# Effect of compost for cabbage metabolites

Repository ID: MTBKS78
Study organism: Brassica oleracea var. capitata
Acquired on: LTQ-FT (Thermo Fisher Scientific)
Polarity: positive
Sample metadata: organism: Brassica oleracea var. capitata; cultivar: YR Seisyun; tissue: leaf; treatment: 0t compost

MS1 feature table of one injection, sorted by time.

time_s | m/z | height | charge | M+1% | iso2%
377 | 174.076 | 2.9e4 | - | - | -
377 | 361.152 | 2.4e4 | - | - | -
377 | 204.086 | 1.7e4 | - | - | -
379 | 1189.433 | 3.6e4 | - | - | -
379 | 382.082 | 3.3e4 | - | - | -
379 | 377.041 | 3.2e4 | - | - | -
380 | 249.206 | 2.7e4 | - | - | -
382 | 446.186 | 4.9e4 | - | - | -
382 | 432.171 | 4.0e4 | - | - | -
384 | 723.162 | 3.2e4 | - | - | -
384 | 494.147 | 2.3e4 | - | - | -
384 | 494.138 | 2.2e4 | - | - | -
384 | 494.162 | 1.8e4 | - | - | -
384 | 702.294 | 1.7e4 | - | - | -
386 | 1386.497 | 4.7e4 | - | - | -
386 | 1027.353 | 4.2e4 | - | - | -
386 | 523.187 | 2.8e4 | - | - | -
386 | 656.205 | 2.2e4 | - | - | -
386 | 685.210 | 1.8e4 | - | - | -
386 | 223.501 | 1.4e4 | - | - | -
387 | 505.176 | 5.0e4 | - | - | -
387 | 1174.408 | 4.3e4 | - | - | -
387 | 832.293 | 4.2e4 | - | - | -
387 | 702.234 | 4.1e4 | - | - | -
387 | 864.318 | 2.7e4 | - | - | -
387 | 1044.311 | 2.1e4 | - | - | -
387 | 702.282 | 1.8e4 | - | - | -
387 | 245.089 | 1.5e4 | - | - | -
389 | 705.185 | 4.1e4 | - | - | -
391 | 236.184 | 2.5e4 | - | - | -
391 | 489.177 | 1.8e4 | - | - | -
392 | 707.221 | 3.2e4 | - | - | -
392 | 723.181 | 3.0e4 | - | - | -
392 | 235.176 | 2.4e4 | - | - | -
392 | 411.124 | 1.8e4 | - | - | -
392 | 724.166 | 1.1e4 | - | - | -
394 | 162.076 | 3.8e4 | - | - | -
394 | 448.166 | 2.3e4 | - | - | -
394 | 365.105 | 2.0e4 | - | - | -
394 | 504.207 | 1.6e4 | - | - | -
394 | 381.088 | 1.6e4 | - | - | -
395 | 475.177 | 4.0e4 | - | - | -
395 | 476.160 | 3.8e4 | - | - | -
395 | 965.331 | 2.5e4 | - | - | -
395 | 266.232 | 1.9e4 | - | - | -
395 | 222.097 | 1.8e4 | - | - | -
395 | 738.152 | 1.7e4 | - | - | -
397 | 379.038 | 3.5e4 | - | - | -
397 | 147.076 | 3.0e4 | - | - | -
397 | 249.206 | 2.7e4 | - | - | -
397 | 810.398 | 1.7e4 | - | - | -
397 | 258.110 | 9.6e3 | - | - | -
400 | 441.100 | 1.9e4 | - | - | -
400 | 188.016 | 1.2e4 | - | - | -
401 | 244.092 | 2.7e4 | - | - | -
401 | 263.018 | 1.8e4 | - | - | -
401 | 609.302 | 1.3e4 | - | - | -
403 | 1139.651 | 4.4e4 | 1 | 73 | -
403 | 263.014 | 4.2e4 | - | - | -
403 | 235.178 | 3.4e4 | - | - | -
403 | 249.206 | 2.6e4 | - | - | -
403 | 810.900 | 2.3e4 | - | - | -
404 | 263.012 | 3.1e4 | - | - | -
404 | 266.232 | 2.8e4 | - | - | -
404 | 225.060 | 2.1e4 | - | - | -
404 | 487.069 | 2.0e4 | - | - | -
404 | 304.641 | 9.7e3 | - | - | -
404 | 304.634 | 8.5e3 | - | - | -
406 | 1118.721 | 4.9e4 | 1 | 62 | -
406 | 377.041 | 4.6e4 | - | - | -
406 | 609.292 | 2.4e4 | - | - | -
406 | 810.373 | 2.1e4 | 2 | 90 | -
406 | 242.083 | 1.8e4 | - | - | -
406 | 308.001 | 1.2e4 | - | - | -
406 | 610.274 | 1.0e4 | - | - | -
407 | 242.086 | 3.3e4 | - | - | -
407 | 294.264 | 1.2e4 | - | - | -
409 | 540.612 | 1.9e4 | - | - | -
409 | 376.046 | 1.1e4 | - | - | -
411 | 249.206 | 4.4e4 | - | - | -
415 | 223.503 | 3.9e4 | - | - | -
415 | 344.080 | 2.8e4 | - | - | -
417 | 223.506 | 3.3e4 | - | - | -
417 | 280.085 | 2.9e4 | - | - | -
419 | 379.038 | 4.1e4 | - | - | -
422 | 236.184 | 3.1e4 | - | - | -
422 | 223.508 | 1.9e4 | - | - | -
424 | 360.150 | 3.7e4 | - | - | -
424 | 381.079 | 2.9e4 | - | - | -
424 | 379.030 | 9.6e3 | - | - | -
428 | 236.184 | 2.9e4 | - | - | -
428 | 325.112 | 1.9e4 | - | - | -
428 | 610.211 | 1.7e4 | - | - | -
430 | 266.232 | 3.6e4 | - | - | -
430 | 1140.653 | 2.9e4 | - | - | -
432 | 1101.619 | 1.3e4 | - | - | -
432 | 263.016 | 1.2e4 | - | - | -
433 | 381.079 | 2.4e4 | - | - | -
433 | 147.076 | 2.2e4 | - | - | -
433 | 195.087 | 1.1e4 | - | - | -
435 | 236.183 | 3.5e4 | - | - | -
435 | 249.206 | 2.3e4 | - | - | -
435 | 1146.750 | 1.4e4 | - | - | -
435 | 223.504 | 1.3e4 | - | - | -
440 | 1139.649 | 3.5e4 | - | - | -
440 | 294.263 | 1.6e4 | - | - | -
440 | 391.284 | 1.0e4 | - | - | -
440 | 249.202 | 8.8e3 | - | - | -
441 | 379.038 | 4.8e4 | 1 | 23 | -
441 | 610.295 | 1.1e4 | - | - | -
441 | 360.141 | 1.1e4 | - | - | -
445 | 612.207 | 2.4e4 | - | - | -
445 | 410.038 | 1.6e4 | - | - | -
445 | 188.019 | 1.4e4 | - | - | -
448 | 242.087 | 1.5e4 | - | - | -
448 | 609.234 | 9.8e3 | - | - | -
450 | 381.035 | 1.9e4 | - | - | -
450 | 812.419 | 7.8e3 | - | - | -
453 | 150.058 | 2.2e4 | - | - | -
453 | 811.401 | 1.8e4 | - | - | -
453 | 380.022 | 1.8e4 | - | - | -
453 | 188.019 | 1.2e4 | - | - | -
453 | 469.353 | 9.2e3 | - | - | -
455 | 378.026 | 4.5e4 | - | - | -
455 | 147.076 | 1.6e4 | - | - | -
455 | 609.238 | 8.3e3 | - | - | -
457 | 198.097 | 1.4e4 | - | - | -
457 | 325.113 | 1.4e4 | - | - | -
458 | 230.990 | 2.4e4 | - | - | -
458 | 610.273 | 2.3e4 | - | - | -
458 | 625.275 | 1.5e4 | - | - | -
460 | 378.039 | 2.8e4 | - | - | -
460 | 195.087 | 1.1e4 | - | - | -
460 | 405.196 | 7.8e3 | - | - | -
462 | 230.988 | 2.1e4 | - | - | -
464 | 147.076 | 1.1e4 | - | - | -
464 | 224.185 | 1.0e4 | - | - | -
467 | 266.232 | 3.7e4 | - | - | -
467 | 304.634 | 1.5e4 | - | - | -
467 | 308.000 | 1.0e4 | - | - | -
468 | 540.946 | 2.0e4 | - | - | -
468 | 1101.737 | 1.1e4 | - | - | -
468 | 266.228 | 8.0e3 | - | - | -
468 | 391.284 | 8.0e3 | - | - | -
470 | 438.980 | 2.3e4 | - | - | -
470 | 427.016 | 1.5e4 | - | - | -
470 | 188.019 | 1.1e4 | - | - | -
472 | 236.184 | 3.4e4 | - | - | -
472 | 308.000 | 8.7e3 | - | - | -
472 | 437.967 | 7.8e3 | - | - | -
474 | 235.183 | 2.0e4 | - | - | -
476 | 230.990 | 3.9e4 | - | - | -
476 | 402.087 | 3.1e4 | - | - | -
476 | 619.043 | 1.7e4 | - | - | -
476 | 381.035 | 1.6e4 | - | - | -
476 | 618.036 | 1.3e4 | - | - | -
476 | 294.264 | 1.2e4 | - | - | -
476 | 324.206 | 1.1e4 | - | - | -
477 | 907.431 | 1.0e4 | - | - | -
480 | 376.042 | 2.4e4 | - | - | -
480 | 409.019 | 1.3e4 | - | - | -
480 | 382.029 | 1.2e4 | - | - | -
480 | 159.113 | 1.1e4 | - | - | -
484 | 641.269 | 1.1e4 | - | - | -
485 | 224.185 | 1.3e4 | - | - | -
485 | 382.029 | 1.1e4 | - | - | -
487 | 210.062 | 1.4e4 | - | - | -
487 | 329.006 | 1.1e4 | - | - | -
487 | 195.087 | 9.3e3 | - | - | -
489 | 437.972 | 4.4e4 | - | - | -
489 | 402.087 | 3.8e4 | - | - | -
489 | 438.980 | 2.6e4 | - | - | -
489 | 540.946 | 2.2e4 | - | - | -
489 | 210.060 | 2.1e4 | - | - | -
489 | 906.929 | 1.7e4 | - | - | -
489 | 188.016 | 1.3e4 | - | - | -
489 | 310.113 | 1.1e4 | - | - | -
489 | 437.960 | 7.8e3 | - | - | -
491 | 230.990 | 3.5e4 | - | - | -
491 | 236.184 | 3.0e4 | - | - | -
491 | 360.150 | 2.8e4 | - | - | -
491 | 381.035 | 1.7e4 | - | - | -
491 | 210.058 | 1.7e4 | - | - | -
491 | 427.017 | 1.1e4 | - | - | -
491 | 551.853 | 9.6e3 | - | - | -
491 | 309.997 | 8.9e3 | - | - | -
491 | 379.029 | 8.7e3 | - | - | -
495 | 441.066 | 1.5e4 | - | - | -
495 | 234.061 | 7.9e3 | - | - | -
497 | 308.000 | 1.3e4 | - | - | -
499 | 540.611 | 2.3e4 | - | - | -
501 | 310.113 | 1.5e4 | - | - | -
502 | 906.428 | 1.6e4 | - | - | -
504 | 438.980 | 2.0e4 | - | - | -
504 | 224.185 | 1.0e4 | - | - | -
507 | 223.506 | 9.1e3 | - | - | -
509 | 236.184 | 2.7e4 | - | - | -
509 | 249.206 | 1.9e4 | - | - | -
509 | 424.039 | 1.5e4 | - | - | -
509 | 381.035 | 1.3e4 | - | - | -
509 | 198.185 | 1.0e4 | - | - | -
510 | 159.113 | 2.6e4 | - | - | -
510 | 391.284 | 1.1e4 | - | - | -
510 | 379.967 | 1.0e4 | - | - | -
510 | 329.006 | 8.4e3 | - | - | -
512 | 188.019 | 9.3e3 | - | - | -
514 | 195.087 | 1.1e4 | - | - | -
514 | 309.997 | 9.8e3 | - | - | -
516 | 438.980 | 1.7e4 | - | - | -
516 | 344.083 | 8.3e3 | - | - | -
517 | 308.094 | 7.9e3 | - | - | -
520 | 540.612 | 3.1e4 | 3 | 81 | -
520 | 424.040 | 1.9e4 | - | - | -
520 | 324.207 | 1.3e4 | - | - | -
522 | 441.066 | 3.9e4 | - | - | -
522 | 382.029 | 1.2e4 | - | - | -
522 | 309.094 | 9.7e3 | - | - | -
522 | 391.284 | 9.6e3 | - | - | -
524 | 195.088 | 1.0e4 | - | - | -
524 | 1147.755 | 9.7e3 | - | - | -
524 | 198.185 | 8.3e3 | - | - | -
525 | 381.035 | 1.4e4 | - | - | -
527 | 811.902 | 1.4e4 | - | - | -
529 | 309.094 | 8.7e3 | - | - | -
529 | 610.296 | 8.1e3 | - | - | -
534 | 210.061 | 3.4e4 | - | - | -
534 | 236.184 | 2.7e4 | - | - | -
535 | 1123.676 | 1.6e4 | - | - | -
535 | 308.085 | 1.1e4 | - | - | -
535 | 195.087 | 9.9e3 | - | - | -
537 | 377.068 | 1.2e4 | - | - | -
541 | 381.035 | 1.7e4 | - | - | -
542 | 224.185 | 1.0e4 | - | - | -
544 | 551.351 | 2.2e4 | - | - | -
544 | 249.206 | 2.0e4 | - | - | -
547 | 266.232 | 3.5e4 | - | - | -
547 | 210.061 | 2.6e4 | - | - | -
547 | 377.068 | 1.5e4 | - | - | -
547 | 469.353 | 1.3e4 | - | - | -
547 | 188.020 | 8.2e3 | - | - | -
551 | 171.076 | 1.1e4 | - | - | -
551 | 188.019 | 1.1e4 | - | - | -
551 | 324.206 | 8.9e3 | - | - | -
555 | 223.508 | 9.1e3 | - | - | -
557 | 469.352 | 2.2e4 | - | - | -
557 | 249.206 | 1.7e4 | - | - | -
557 | 441.066 | 1.7e4 | - | - | -
559 | 382.029 | 1.2e4 | - | - | -
562 | 810.899 | 3.2e4 | - | - | -
562 | 171.077 | 1.2e4 | - | - | -
562 | 189.018 | 8.0e3 | - | - | -
566 | 171.076 | 1.4e4 | - | - | -
568 | 198.185 | 1.1e4 | - | - | -
568 | 195.087 | 1.1e4 | - | - | -
568 | 224.185 | 1.0e4 | - | - | -
568 | 1124.680 | 9.3e3 | - | - | -
568 | 294.264 | 9.0e3 | - | - | -
570 | 304.635 | 1.1e4 | - | - | -
570 | 188.016 | 1.0e4 | - | - | -
574 | 266.232 | 3.3e4 | - | - | -
574 | 236.184 | 2.9e4 | - | - | -
574 | 223.508 | 8.4e3 | - | - | -
574 | 380.038 | 8.4e3 | - | - | -
576 | 235.183 | 1.6e4 | - | - | -
576 | 1146.752 | 1.5e4 | - | - | -
576 | 610.274 | 1.3e4 | - | - | -
578 | 1139.651 | 9.9e3 | - | - | -
582 | 224.185 | 8.4e3 | - | - | -
582 | 541.281 | 8.0e3 | - | - | -
584 | 236.184 | 2.5e4 | - | - | -
584 | 405.196 | 8.9e3 | - | - | -
587 | 612.208 | 2.0e4 | - | - | -
589 | 381.035 | 1.5e4 | - | - | -
593 | 610.210 | 1.2e4 | - | - | -
593 | 1147.755 | 8.6e3 | - | - | -
595 | 469.353 | 2.6e4 | - | - | -
595 | 551.852 | 1.4e4 | - | - | -
597 | 249.206 | 2.3e4 | - | - | -
597 | 1119.650 | 7.8e3 | - | - | -
602 | 455.082 | 4.0e4 | - | - | -
602 | 1495.779 | 1.9e4 | - | - | -
602 | 154.043 | 1.8e4 | - | - | -
602 | 189.015 | 9.8e3 | - | - | -
602 | 810.454 | 9.1e3 | - | - | -
604 | 377.065 | 3.5e4 | - | - | -
604 | 360.042 | 2.5e4 | - | - | -
604 | 500.118 | 1.5e4 | - | - | -
604 | 1118.644 | 1.0e4 | - | - | -
607 | 224.185 | 1.2e4 | - | - | -
607 | 308.000 | 1.2e4 | - | - | -
607 | 171.076 | 8.2e3 | - | - | -
607 | 210.056 | 8.0e3 | - | - | -
609 | 376.042 | 2.2e4 | - | - | -
609 | 230.990 | 1.3e4 | - | - | -
609 | 198.185 | 1.1e4 | - | - | -
610 | 409.018 | 2.5e4 | - | - | -
610 | 906.428 | 1.5e4 | - | - | -
612 | 380.037 | 1.1e4 | - | - | -
615 | 234.061 | 2.9e4 | - | - | -
615 | 402.084 | 2.3e4 | - | - | -
615 | 195.087 | 1.5e4 | - | - | -
615 | 391.284 | 1.1e4 | - | - | -
615 | 594.114 | 1.0e4 | - | - | -
615 | 407.043 | 8.2e3 | - | - | -
615 | 105.030 | 8.1e3 | - | - | -
616 | 210.058 | 4.0e4 | - | - | -
616 | 234.060 | 2.7e4 | - | - | -
616 | 230.990 | 2.2e4 | - | - | -
616 | 631.007 | 1.9e4 | - | - | -
616 | 385.061 | 1.6e4 | - | - | -
616 | 162.076 | 1.4e4 | - | - | -
616 | 599.057 | 1.2e4 | - | - | -
616 | 324.207 | 1.1e4 | - | - | -
618 | 906.929 | 1.8e4 | 2 | 61 | -
618 | 382.029 | 1.6e4 | - | - | -
618 | 402.077 | 1.4e4 | - | - | -
618 | 786.141 | 1.3e4 | - | - | -
618 | 195.087 | 1.0e4 | - | - | -
620 | 409.019 | 3.1e4 | - | - | -
620 | 188.019 | 1.1e4 | - | - | -
620 | 801.307 | 8.1e3 | - | - | -
621 | 381.035 | 1.5e4 | - | - | -
623 | 249.206 | 1.6e4 | - | - | -
623 | 304.641 | 1.1e4 | - | - | -
625 | 294.263 | 9.1e3 | - | - | -
625 | 391.284 | 8.2e3 | - | - | -
625 | 223.514 | 8.1e3 | - | - | -
628 | 378.039 | 2.3e4 | - | - | -
629 | 329.006 | 1.0e4 | - | - | -
629 | 195.087 | 9.4e3 | - | - | -
633 | 469.353 | 2.1e4 | - | - | -
633 | 308.000 | 1.0e4 | - | - | -
635 | 235.183 | 1.8e4 | - | - | -
635 | 541.281 | 9.5e3 | - | - | -
637 | 266.232 | 3.5e4 | 1 | 15 | -
637 | 224.185 | 1.1e4 | - | - | -
639 | 469.353 | 2.6e4 | 1 | 42 | -
639 | 391.284 | 1.1e4 | - | - | -
639 | 188.019 | 9.2e3 | - | - | -
644 | 171.076 | 1.9e4 | - | - | -
644 | 223.514 | 8.7e3 | - | - | -
644 | 810.937 | 8.6e3 | - | - | -
646 | 381.035 | 1.5e4 | - | - | -
648 | 171.076 | 3.5e4 | - | - | -
648 | 332.132 | 1.3e4 | - | - | -
648 | 332.126 | 7.8e3 | - | - | -
649 | 188.016 | 1.3e4 | - | - | -
649 | 391.284 | 1.1e4 | - | - | -
651 | 259.092 | 4.1e4 | - | - | -
651 | 171.076 | 4.1e4 | - | - | -
651 | 249.206 | 1.7e4 | - | - | -
651 | 818.412 | 1.6e4 | - | - | -
651 | 198.185 | 1.1e4 | - | - | -
651 | 210.061 | 9.7e3 | - | - | -
653 | 188.019 | 1.0e4 | - | - | -
658 | 469.353 | 3.2e4 | - | - | -
658 | 811.401 | 1.5e4 | 2 | 52 | -
658 | 382.029 | 1.5e4 | - | - | -
658 | 324.207 | 1.1e4 | - | - | -
658 | 309.997 | 8.8e3 | - | - | -
670 | 308.000 | 1.0e4 | - | - | -
672 | 307.086 | 1.5e4 | - | - | -
672 | 381.035 | 1.4e4 | - | - | -
674 | 307.081 | 4.3e4 | 2 | 56 | -
674 | 236.184 | 3.1e4 | - | - | -
674 | 540.946 | 2.6e4 | - | - | -
674 | 307.077 | 2.4e4 | 2 | 25 | -
674 | 235.182 | 2.1e4 | - | - | -
674 | 308.081 | 1.0e4 | - | - | -
674 | 382.029 | 9.8e3 | - | - | -
675 | 249.206 | 1.7e4 | - | - | -
675 | 1146.752 | 1.6e4 | - | - | -
675 | 334.149 | 9.1e3 | - | - | -
677 | 266.232 | 3.2e4 | - | - | -
677 | 641.270 | 1.1e4 | - | - | -
677 | 188.019 | 9.9e3 | - | - | -
677 | 613.135 | 8.7e3 | - | - | -
679 | 470.356 | 1.6e4 | - | - | -
681 | 224.185 | 1.4e4 | - | - | -
681 | 376.046 | 8.0e3 | - | - | -
684 | 198.185 | 1.0e4 | - | - | -
685 | 1124.680 | 1.5e4 | - | - | -
685 | 811.400 | 1.5e4 | - | - | -
685 | 391.284 | 1.1e4 | - | - | -
687 | 382.029 | 9.9e3 | - | - | -
689 | 378.043 | 1.2e4 | - | - | -
691 | 540.612 | 3.6e4 | - | - | -
691 | 469.353 | 3.4e4 | - | - | -
691 | 381.035 | 1.8e4 | - | - | -
691 | 551.853 | 1.1e4 | - | - | -
693 | 610.210 | 1.5e4 | - | - | -
693 | 1147.756 | 1.2e4 | - | - | -
695 | 274.006 | 9.3e3 | - | - | -
698 | 755.061 | 1.1e4 | - | - | -
700 | 132.101 | 1.3e4 | - | - | -
700 | 182.081 | 9.5e3 | - | - | -
702 | 173.126 | 2.4e4 | - | - | -
702 | 132.102 | 2.0e4 | - | - | -
702 | 223.514 | 1.1e4 | - | - | -
702 | 308.000 | 9.9e3 | - | - | -
